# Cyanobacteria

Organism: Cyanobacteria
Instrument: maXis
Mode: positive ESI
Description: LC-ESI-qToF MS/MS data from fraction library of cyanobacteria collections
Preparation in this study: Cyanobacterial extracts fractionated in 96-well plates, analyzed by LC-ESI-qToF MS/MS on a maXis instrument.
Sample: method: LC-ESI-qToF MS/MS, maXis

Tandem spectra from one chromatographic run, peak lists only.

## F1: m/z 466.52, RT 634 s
79.11|741;
134.09|805;
158.96|1288;
194.95|628;
226.95|757;
233.12|644;
242.29|901;
274.17|773;
276.16|644;
341.19|805;
367.21|676;
393.71|612;
397.34|773;
400.99|709;
427.28|870;
432.91|628;
444.15|676;
463.09|741;
464.25|596;
466.31|1031;
466.53|10000;
466.65|676

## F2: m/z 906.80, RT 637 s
66.10|1102;
89.57|1060;
158.97|1250;
226.95|10000;
294.93|1102;
301.15|1208;
362.93|5171;
424.90|1080;
430.92|3115;
441.28|1483;
492.53|1547;
498.90|1377;
566.89|1970;
634.87|3687;
702.86|5786;
703.86|1334;
749.39|1144;
770.85|4575;
771.85|1102;
816.83|1334;
903.16|1165;
904.59|1123

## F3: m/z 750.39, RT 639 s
226.95|1740;
362.93|992;
430.90|715;
441.30|894;
443.30|732;
488.96|878;
579.48|1041;
653.31|813;
693.34|1122;
694.34|943;
702.89|975;
709.38|10000;
710.38|2292;
711.38|3577;
711.58|878;
712.39|2000;
732.21|732;
746.85|1154;
747.86|1089;
750.42|862;
750.46|813;
750.74|797

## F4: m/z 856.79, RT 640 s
158.96|248;
226.95|665;
242.93|215;
295.89|223;
315.16|331;
316.17|397;
345.02|207;
362.93|438;
371.16|252;
409.14|207;
438.50|1708;
439.51|732;
440.55|227;
441.30|10000;
442.01|207;
442.05|227;
442.30|2917;
443.29|318;
502.50|231;
515.41|252;
650.75|240;
853.54|318

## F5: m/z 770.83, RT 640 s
81.32|928;
109.24|986;
133.31|986;
158.97|1644;
177.09|890;
226.95|10000;
307.91|890;
352.81|890;
361.35|1025;
362.93|2108;
428.21|909;
430.91|1373;
442.28|928;
463.88|890;
498.90|2069;
543.41|1083;
566.89|2108;
629.07|986;
634.90|2476;
637.10|986;
702.86|1664;
707.49|928

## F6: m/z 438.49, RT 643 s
117.45|130;
127.06|111;
128.55|137;
166.45|111;
214.25|167;
226.95|116;
227.65|146;
235.13|121;
254.96|123;
280.22|111;
301.17|209;
359.76|114;
363.84|128;
366.96|116;
368.57|111;
371.16|471;
372.17|149;
406.24|118;
435.29|142;
438.23|181;
438.50|10000;
438.81|146

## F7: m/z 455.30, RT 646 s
112.27|737;
216.92|853;
226.95|775;
241.85|911;
311.02|795;
320.87|833;
321.88|1008;
329.18|950;
335.16|737;
371.17|892;
372.15|698;
385.17|1143;
389.18|775;
438.05|1085;
452.50|485;
452.79|737;
453.29|1434;
453.52|620;
455.32|10000;
455.45|988

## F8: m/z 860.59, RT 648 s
120.23|726;
158.96|883;
175.95|820;
226.95|1356;
316.19|726;
318.86|726;
320.87|3027;
354.89|742;
362.93|1104;
372.20|694;
385.18|678;
404.92|757;
438.50|1041;
440.47|726;
441.30|10000;
442.22|804;
442.31|4717;
442.39|710;
443.31|1262;
453.89|678;
482.32|694;
729.77|694

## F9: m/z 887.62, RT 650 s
226.95|1848;
242.92|862;
252.24|965;
274.50|1129;
278.57|883;
294.93|986;
321.20|883;
327.32|924;
362.93|1109;
404.92|883;
430.90|1191;
447.29|862;
455.32|10000;
456.32|3901;
457.29|1478;
457.33|986;
466.53|945;
471.27|1581;
524.83|945;
747.02|965;
754.70|986;
887.61|883

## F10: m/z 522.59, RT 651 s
162.92|362;
171.95|407;
184.89|914;
206.00|416;
226.95|679;
252.88|643;
253.88|434;
270.31|588;
311.16|371;
318.88|380;
362.72|471;
388.83|380;
388.87|407;
401.47|461;
443.28|398;
455.31|932;
461.33|389;
519.85|434;
520.54|380;
522.22|525;
522.36|443;
522.60|10000

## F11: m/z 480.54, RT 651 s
141.17|504;
193.65|504;
228.28|574;
240.26|602;
242.24|658;
243.94|672;
257.31|602;
258.27|560;
303.15|518;
344.98|630;
391.61|616;
402.54|546;
441.30|3066;
441.51|686;
442.30|518;
442.36|826;
445.21|630;
447.06|630;
451.63|532;
478.50|518;
478.54|546;
480.55|10000

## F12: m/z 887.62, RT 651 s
226.95|1543;
294.93|585;
315.18|585;
362.93|1091;
396.98|652;
430.27|572;
430.92|958;
439.50|572;
441.43|585;
455.31|10000;
455.40|625;
456.31|3352;
456.51|598;
456.83|758;
457.31|944;
467.54|1223;
471.32|784;
498.90|598;
510.85|585;
634.90|811;
753.57|598;
819.26|585

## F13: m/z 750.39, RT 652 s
226.95|463;
242.92|150;
320.87|152;
362.92|228;
387.20|117;
456.85|146;
631.44|158;
655.30|135;
693.35|449;
695.35|146;
696.34|135;
709.38|10000;
710.01|135;
710.38|5562;
711.38|6499;
711.51|113;
712.38|2136;
713.38|498;
714.40|125;
746.85|205;
747.84|154;
750.41|232

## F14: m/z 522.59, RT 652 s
112.37|454;
184.89|881;
185.88|435;
189.02|426;
270.33|389;
271.30|584;
271.33|463;
282.32|399;
300.37|528;
301.72|454;
320.87|1344;
331.84|380;
386.18|380;
387.18|575;
451.95|500;
453.17|399;
455.20|380;
455.32|1927;
455.46|380;
519.86|871;
520.34|454;
522.60|10000

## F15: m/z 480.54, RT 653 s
117.11|594;
149.02|565;
211.03|654;
226.95|594;
228.23|1189;
246.71|580;
256.29|773;
257.28|580;
289.11|639;
343.13|654;
344.12|654;
411.11|773;
413.33|580;
421.28|669;
441.30|2378;
447.05|565;
456.83|580;
464.45|714;
477.47|550;
478.91|803;
480.17|654;
480.55|10000

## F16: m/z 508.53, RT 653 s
95.09|703;
205.91|829;
226.95|2505;
230.10|703;
256.26|2864;
282.27|811;
284.28|919;
287.79|739;
306.95|901;
317.75|703;
326.32|703;
362.92|793;
371.16|811;
371.89|937;
378.40|847;
439.15|1423;
440.17|865;
441.30|721;
453.78|757;
474.80|883;
491.65|901;
508.55|10000

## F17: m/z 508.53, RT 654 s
64.53|859;
226.95|1074;
256.27|977;
256.31|879;
257.29|918;
258.28|957;
276.16|1035;
282.27|918;
284.30|1250;
284.85|957;
300.06|918;
306.88|879;
334.55|1016;
348.16|996;
350.50|977;
360.35|1211;
418.31|898;
441.13|996;
441.30|1406;
442.29|1035;
508.55|10000;
508.77|1309

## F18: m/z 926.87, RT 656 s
109.10|721;
226.95|1724;
252.88|663;
336.92|677;
354.83|1060;
362.93|839;
388.85|736;
403.07|663;
456.83|1105;
494.56|10000;
495.57|3933;
496.57|721;
509.59|663;
584.76|663;
760.81|825;
788.44|839;
922.01|898;
923.01|2769;
923.66|898;
924.00|1149;
925.03|1090;
926.83|692

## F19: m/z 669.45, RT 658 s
141.08|776;
158.96|1610;
214.16|790;
226.86|746;
226.95|4744;
234.11|820;
235.13|2634;
236.13|1186;
294.94|732;
362.93|3806;
363.93|864;
400.96|849;
430.91|2357;
498.90|1434;
530.49|761;
598.85|746;
602.79|717;
638.88|717;
666.49|849;
667.50|908;
669.46|10000;
669.63|878

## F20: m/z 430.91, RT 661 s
56.22|784;
90.97|681;
108.14|858;
108.71|606;
149.02|518;
158.96|2338;
159.11|606;
159.96|533;
175.10|858;
184.89|1538;
205.18|681;
215.10|740;
224.16|592;
226.89|577;
226.95|10000;
227.95|1332;
228.96|1213;
311.30|592;
428.32|858;
429.27|518;
429.32|1124;
431.28|769

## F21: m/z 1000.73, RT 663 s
58.32|1106;
136.71|1129;
174.94|1038;
215.90|1310;
226.95|3657;
362.92|1106;
391.19|1061;
420.89|1151;
430.91|1444;
456.85|1489;
494.57|10000;
495.57|4355;
496.58|1174;
508.58|1129;
566.88|1829;
701.50|1129;
761.85|1061;
838.84|1083;
864.78|1265;
873.37|1174;
875.16|1400;
900.22|1106

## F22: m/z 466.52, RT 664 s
157.08|477;
158.96|795;
174.01|458;
226.95|2430;
242.28|710;
243.97|421;
265.98|598;
280.92|439;
293.16|477;
329.24|523;
385.21|430;
391.37|421;
397.23|467;
430.79|449;
463.27|486;
463.38|421;
464.38|477;
464.52|991;
464.97|505;
466.33|785;
466.53|10000;
466.82|1140

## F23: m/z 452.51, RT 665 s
107.97|2893;
111.86|2578;
184.89|3208;
209.13|2830;
226.25|3145;
226.96|2515;
228.23|2264;
253.00|3647;
259.03|2893;
275.71|2201;
286.31|2515;
318.87|3145;
320.87|2264;
368.38|2642;
382.30|2957;
385.18|4465;
391.05|2578;
404.33|2452;
422.27|2578;
430.95|3145;
452.52|10000;
452.79|2515

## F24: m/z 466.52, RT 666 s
159.98|634;
185.08|600;
189.01|542;
226.96|1431;
244.98|519;
251.17|531;
335.00|657;
361.88|519;
366.18|565;
367.26|577;
401.14|542;
418.98|565;
463.28|565;
464.52|634;
464.78|531;
466.15|588;
466.20|542;
466.32|1558;
466.44|807;
466.53|10000;
466.74|577;
466.89|577

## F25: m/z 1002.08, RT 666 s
158.58|1039;
158.97|971;
226.95|2556;
242.91|801;
409.23|954;
430.91|1107;
430.96|835;
440.14|784;
446.90|869;
456.81|852;
456.84|835;
494.56|10000;
494.63|1005;
495.57|2146;
515.95|954;
566.89|852;
634.88|1244;
720.79|801;
864.76|852;
880.29|869;
900.29|852;
932.74|954

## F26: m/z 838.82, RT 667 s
158.96|3083;
161.05|854;
194.72|889;
226.95|10000;
272.53|889;
272.95|871;
294.94|1359;
327.24|906;
328.01|1097;
362.93|2474;
430.92|2491;
432.91|871;
498.90|1150;
499.90|958;
566.88|1708;
587.55|871;
634.88|1185;
702.86|3623;
703.87|889;
800.30|854;
805.25|889;
838.86|854

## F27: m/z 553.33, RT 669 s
158.96|593;
226.95|425;
246.11|332;
282.33|436;
336.93|372;
352.90|570;
418.97|407;
441.21|431;
442.23|343;
455.29|413;
497.28|10000;
498.28|4561;
499.28|1152;
508.55|1559;
510.54|367;
528.00|419;
550.63|1181;
551.05|587;
551.34|494;
551.64|494;
553.39|2089;
553.46|791

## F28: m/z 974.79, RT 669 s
158.96|923;
173.28|979;
210.98|885;
226.95|10000;
227.96|1506;
294.94|1299;
317.92|1243;
362.92|2485;
430.92|2090;
431.91|942;
438.51|810;
454.12|1036;
467.57|998;
469.33|1205;
489.03|810;
566.88|829;
567.89|1281;
703.85|829;
770.84|2109;
838.84|1168;
872.88|998;
906.82|979

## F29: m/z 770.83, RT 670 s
119.63|912;
158.96|1920;
226.95|10000;
227.95|1120;
263.13|1200;
325.17|912;
362.93|5376;
363.93|1536;
417.01|1088;
430.91|5215;
431.35|880;
432.92|960;
473.07|2352;
498.90|7393;
499.90|1584;
549.11|1088;
566.89|5742;
568.89|960;
634.87|2544;
636.88|896;
702.86|1488;
703.87|1104

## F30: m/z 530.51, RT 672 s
80.17|315;
90.98|294;
91.72|251;
146.90|262;
149.06|251;
158.97|657;
222.18|256;
226.95|3076;
226.98|262;
326.88|256;
328.90|283;
430.92|481;
464.98|267;
466.82|288;
487.09|256;
496.84|288;
500.90|288;
527.32|390;
528.53|347;
528.58|272;
530.37|342;
530.53|10000

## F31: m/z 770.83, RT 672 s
90.98|1129;
110.53|891;
147.12|1089;
158.96|2079;
226.95|10000;
227.95|1010;
305.17|990;
360.95|1525;
362.93|2456;
363.94|1703;
417.01|1683;
430.91|3940;
432.92|950;
436.98|911;
472.05|990;
473.07|1208;
498.90|5703;
500.90|1624;
566.90|1763;
567.89|1109;
634.87|1188;
702.88|1149

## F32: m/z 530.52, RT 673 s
79.09|383;
158.96|814;
201.92|376;
210.62|469;
226.95|4351;
227.96|548;
228.96|438;
294.94|415;
326.89|438;
362.93|1675;
405.00|399;
422.88|376;
429.77|430;
455.30|399;
465.23|376;
494.50|423;
496.32|595;
498.90|477;
528.32|407;
528.56|477;
530.37|751;
530.52|10000

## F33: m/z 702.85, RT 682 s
158.96|3435;
159.97|850;
226.95|4846;
289.10|1241;
290.10|850;
327.15|850;
345.16|1649;
362.93|2891;
371.99|884;
402.22|850;
430.91|10000;
431.91|833;
498.90|1786;
499.91|1377;
566.88|1803;
698.12|936;
698.57|867;
698.98|4268;
699.48|3147;
699.58|867;
699.98|1310;
700.49|1599

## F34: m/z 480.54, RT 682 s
226.95|915;
228.26|719;
256.30|1520;
259.03|637;
269.12|915;
270.32|572;
270.42|654;
281.90|588;
373.17|801;
373.26|719;
385.23|572;
394.40|605;
394.68|588;
413.12|686;
413.27|637;
441.29|1160;
460.71|621;
478.37|572;
480.28|686;
480.55|10000

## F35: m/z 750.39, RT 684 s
226.95|983;
306.21|316;
317.07|262;
425.15|282;
430.90|257;
634.88|262;
653.30|528;
655.33|257;
680.35|252;
690.46|252;
693.35|469;
694.35|351;
695.35|410;
708.88|257;
709.38|10000;
710.38|4453;
711.38|5713;
712.38|2346;
713.39|454;
746.84|415;
747.84|444;
750.40|282

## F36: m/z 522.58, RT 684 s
118.38|351;
184.89|1098;
185.90|351;
226.95|344;
228.94|329;
240.27|388;
268.29|463;
270.32|590;
288.30|321;
341.36|359;
362.92|306;
410.75|456;
434.89|306;
442.30|418;
455.32|306;
456.85|306;
487.46|321;
518.57|351;
519.40|366;
520.58|530;
522.60|10000;
522.71|441

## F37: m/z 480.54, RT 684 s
226.96|724;
242.28|952;
257.32|1035;
263.12|973;
269.12|745;
333.07|828;
357.14|745;
364.89|973;
367.16|745;
371.15|994;
410.12|1180;
411.12|766;
413.21|724;
415.27|911;
439.15|828;
442.32|745;
449.07|787;
462.10|891;
478.50|683;
478.74|952;
480.41|1242;
480.55|10000

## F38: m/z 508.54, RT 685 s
78.86|605;
167.01|591;
226.95|1700;
256.26|1182;
257.27|692;
263.23|792;
284.29|591;
284.85|663;
285.32|750;
329.25|706;
371.16|750;
414.78|591;
439.16|663;
469.33|951;
489.50|576;
492.54|720;
505.53|576;
506.55|591;
506.60|692;
508.35|634;
508.55|10000;
508.81|620

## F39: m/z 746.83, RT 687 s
200.96|526;
226.95|681;
242.94|501;
270.31|410;
272.08|386;
277.04|370;
362.94|616;
402.80|370;
430.91|534;
440.89|394;
445.78|509;
629.29|435;
653.31|476;
693.36|427;
694.35|542;
709.38|10000;
710.38|2905;
711.39|1659;
716.75|419;
744.56|640;
744.82|837;
746.84|484

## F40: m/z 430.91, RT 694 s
48.96|577;
105.36|754;
127.24|606;
149.03|621;
156.99|547;
158.96|3254;
176.98|606;
184.89|1095;
210.54|843;
226.95|10000;
227.96|1139;
228.91|577;
228.96|1671;
250.88|636;
292.97|562;
294.95|518;
362.93|1183;
397.12|577;
428.28|547;
429.19|710;
431.01|710;
431.26|799

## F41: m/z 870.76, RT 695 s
108.57|913;
158.96|2844;
160.92|849;
226.95|10000;
227.95|849;
242.94|998;
294.87|1338;
388.85|1083;
430.91|1571;
450.78|892;
498.92|1061;
545.53|1019;
550.37|892;
566.89|2844;
573.37|870;
634.83|870;
634.89|1677;
702.86|1698;
838.85|1953;
866.02|870;
868.49|849;
868.58|1104

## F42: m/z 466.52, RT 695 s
58.63|597;
135.01|734;
226.95|5972;
263.13|585;
290.66|572;
292.96|597;
313.21|634;
327.39|647;
330.81|585;
351.20|572;
397.09|572;
403.31|609;
430.91|809;
460.31|572;
464.35|684;
464.52|2040;
464.92|597;
466.27|945;
466.32|1953;
466.53|10000;
466.63|734;
466.81|597

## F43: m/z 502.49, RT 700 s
78.83|141;
158.97|291;
217.87|149;
226.95|539;
228.95|235;
294.94|232;
298.87|136;
298.98|211;
320.87|189;
364.95|165;
371.17|192;
388.85|291;
395.74|157;
456.83|141;
499.36|208;
500.06|147;
500.52|315;
500.76|141;
502.27|149;
502.32|216;
502.37|189;
502.50|10000

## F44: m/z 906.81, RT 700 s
71.66|898;
158.96|2429;
161.08|1109;
224.71|757;
226.95|10000;
227.96|862;
288.91|828;
294.93|1091;
294.97|933;
362.93|2800;
430.92|2272;
435.15|792;
451.88|845;
498.90|3115;
566.89|792;
634.87|3804;
702.87|3257;
710.90|898;
770.87|2394;
804.82|880;
838.86|1409;
848.87|1021

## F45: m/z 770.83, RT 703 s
113.25|771;
158.97|4446;
226.95|10000;
228.95|926;
293.20|715;
294.93|1192;
332.85|715;
352.38|771;
362.93|6030;
430.91|6650;
498.90|8682;
499.90|771;
500.92|1178;
566.89|6958;
567.88|1234;
568.90|757;
634.87|4363;
634.95|743;
636.85|898;
683.71|800;
702.85|1444;
770.85|1150

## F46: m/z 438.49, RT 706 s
173.52|369;
177.11|425;
214.25|369;
226.95|1172;
237.00|406;
251.09|379;
252.76|554;
253.87|369;
301.22|369;
302.19|508;
305.91|499;
330.86|416;
371.17|2345;
372.19|379;
388.86|416;
397.07|526;
435.31|397;
436.30|573;
438.24|720;
438.27|822;
438.50|10000;
438.79|499

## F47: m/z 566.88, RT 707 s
82.39|507;
158.96|2590;
207.31|544;
226.95|10000;
227.95|743;
254.28|489;
286.72|607;
291.49|534;
294.94|3098;
337.21|507;
362.79|534;
362.93|8281;
363.92|933;
430.84|507;
430.92|5869;
431.91|870;
434.89|553;
498.90|1385;
522.56|580;
533.33|489;
564.59|498;
566.62|1848

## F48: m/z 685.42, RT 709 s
158.97|108;
219.20|83;
226.95|294;
259.16|81;
336.85|98;
343.23|79;
372.11|83;
431.70|98;
432.92|79;
483.08|81;
487.85|100;
496.26|86;
548.09|81;
569.76|83;
638.93|93;
665.18|84;
680.47|79;
683.43|115;
685.29|134;
685.35|155;
685.44|10000;
685.75|88

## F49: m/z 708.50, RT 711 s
138.54|798;
158.97|1038;
226.96|1443;
383.14|975;
439.20|2393;
440.21|1316;
495.27|9937;
496.27|3315;
496.35|709;
551.33|5015;
552.33|2000;
607.39|1987;
608.39|962;
609.40|1177;
663.45|8647;
664.46|2595;
666.45|836;
704.46|759;
705.43|949;
705.52|924;
706.47|810;
708.51|10000

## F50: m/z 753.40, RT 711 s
158.97|959;
207.96|878;
226.89|1122;
226.96|1694;
277.62|1122;
282.82|959;
294.94|939;
430.91|898;
473.27|898;
504.22|1122;
561.40|1061;
685.43|10000;
686.44|7612;
687.44|2020;
709.38|6104;
710.38|5674;
711.38|8491;
711.95|959;
712.38|3572;
713.38|939;
751.51|1082;
753.41|3530

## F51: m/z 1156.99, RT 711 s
181.94|660;
226.95|2267;
241.11|569;
362.92|626;
430.91|752;
437.32|684;
443.00|592;
494.50|729;
494.56|10000;
495.57|3987;
496.57|1207;
497.59|945;
498.90|1823;
498.95|889;
499.90|660;
685.44|558;
686.44|626;
687.44|820;
1051.66|569;
1091.72|558;
1152.80|547;
1157.00|1116

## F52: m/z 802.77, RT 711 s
54.79|1102;
122.09|1037;
133.88|1642;
136.11|2246;
136.53|1123;
137.10|1879;
139.08|1123;
142.12|1144;
146.12|9829;
189.05|1080;
226.95|10000;
284.93|1144;
294.94|1382;
362.93|1707;
397.22|1144;
430.91|3499;
467.77|1102;
634.90|1404;
685.41|1210;
702.86|1404;
800.55|1058;
800.70|1533

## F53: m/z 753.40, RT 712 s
171.13|678;
226.95|626;
240.46|574;
294.94|600;
310.22|756;
362.92|861;
373.58|782;
570.87|600;
633.43|665;
684.74|639;
684.85|587;
685.43|10000;
686.44|4641;
687.45|1735;
694.36|665;
708.50|665;
709.39|3169;
710.38|3689;
711.39|2776;
712.38|1487;
751.50|613;
753.42|2020

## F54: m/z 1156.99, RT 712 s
158.96|994;
226.95|2209;
294.95|541;
298.68|530;
362.92|630;
418.86|552;
446.64|519;
486.99|475;
494.56|10000;
494.67|508;
495.03|564;
495.57|5898;
496.57|807;
498.91|1061;
588.13|552;
624.41|508;
685.44|597;
826.38|641;
855.83|564;
923.85|475;
1050.81|497;
1157.01|1094

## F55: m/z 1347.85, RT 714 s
226.95|1584;
363.91|668;
374.34|858;
430.92|1075;
491.89|698;
601.22|654;
604.85|610;
685.43|10000;
686.44|5391;
686.61|625;
687.46|2180;
688.43|668;
702.85|770;
726.45|785;
768.97|712;
769.67|742;
855.82|640;
1077.82|712;
1133.14|727;
1178.81|1061;
1341.83|683;
1347.87|1904

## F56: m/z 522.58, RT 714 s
78.22|1000;
158.96|1630;
165.07|667;
184.89|722;
190.90|1093;
222.65|741;
228.22|667;
252.98|981;
270.30|797;
270.32|741;
316.98|759;
320.87|1222;
373.83|741;
388.85|1185;
447.76|908;
453.89|685;
479.01|685;
484.99|704;
506.52|889;
519.30|685;
520.58|1981;
522.60|10000

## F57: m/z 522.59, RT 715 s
184.93|587;
185.89|615;
196.20|839;
200.11|587;
216.93|559;
226.26|559;
226.96|937;
228.24|615;
270.29|965;
317.94|587;
326.89|657;
328.34|643;
329.89|629;
414.29|657;
431.92|839;
456.83|657;
462.50|573;
492.56|615;
520.57|1007;
520.60|755;
522.23|559;
522.60|10000

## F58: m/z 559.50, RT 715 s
158.96|883;
185.77|721;
226.95|1153;
227.30|793;
285.00|955;
290.90|685;
304.28|1153;
352.80|685;
352.89|991;
357.16|667;
379.31|721;
422.90|630;
424.91|630;
430.90|685;
488.88|649;
555.84|775;
556.15|847;
556.59|721;
557.81|847;
559.37|2776;
559.52|10000;
559.66|522

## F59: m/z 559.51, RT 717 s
102.98|591;
158.97|728;
216.92|728;
226.95|697;
254.26|606;
280.25|651;
357.14|621;
358.16|621;
423.96|757;
434.89|591;
437.99|667;
456.85|637;
497.64|667;
516.52|621;
517.49|637;
522.05|621;
524.87|621;
552.62|682;
556.83|621;
557.38|651;
559.38|2605;
559.51|10000

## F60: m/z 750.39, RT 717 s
122.98|1041;
158.97|1605;
226.95|2380;
294.94|1340;
336.94|829;
362.93|1464;
383.13|864;
430.92|1499;
619.99|917;
685.43|3828;
686.44|2063;
687.45|1676;
688.85|988;
692.41|988;
694.33|1270;
709.37|10000;
710.39|6577;
711.37|4551;
712.38|2786;
746.81|1482;
746.86|1340;
747.84|1658

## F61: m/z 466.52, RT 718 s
158.97|125;
205.12|139;
226.95|536;
242.28|217;
242.44|180;
260.91|130;
318.61|153;
328.70|130;
329.22|133;
330.22|142;
344.89|161;
362.93|217;
368.27|128;
419.64|139;
423.39|136;
427.16|178;
439.88|142;
463.51|164;
464.53|139;
466.32|505;
466.54|10000;
466.82|461

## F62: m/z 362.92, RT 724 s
76.86|839;
90.98|872;
91.06|855;
145.10|658;
158.97|5264;
159.97|674;
179.09|625;
182.96|855;
222.02|724;
226.00|872;
226.95|10000;
227.96|839;
252.89|724;
263.14|839;
360.13|625;
360.24|1283;
361.15|543;
361.20|921;
361.24|592;
363.18|1611;
363.24|592

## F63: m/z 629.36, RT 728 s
127.08|882;
138.57|929;
158.97|1433;
162.96|803;
226.95|2598;
272.70|740;
282.32|756;
289.24|740;
291.26|740;
294.96|882;
301.22|740;
326.89|756;
354.90|850;
360.91|771;
362.93|1953;
430.92|2803;
498.90|1150;
516.81|834;
560.52|771;
604.87|819;
608.73|787;
629.38|10000
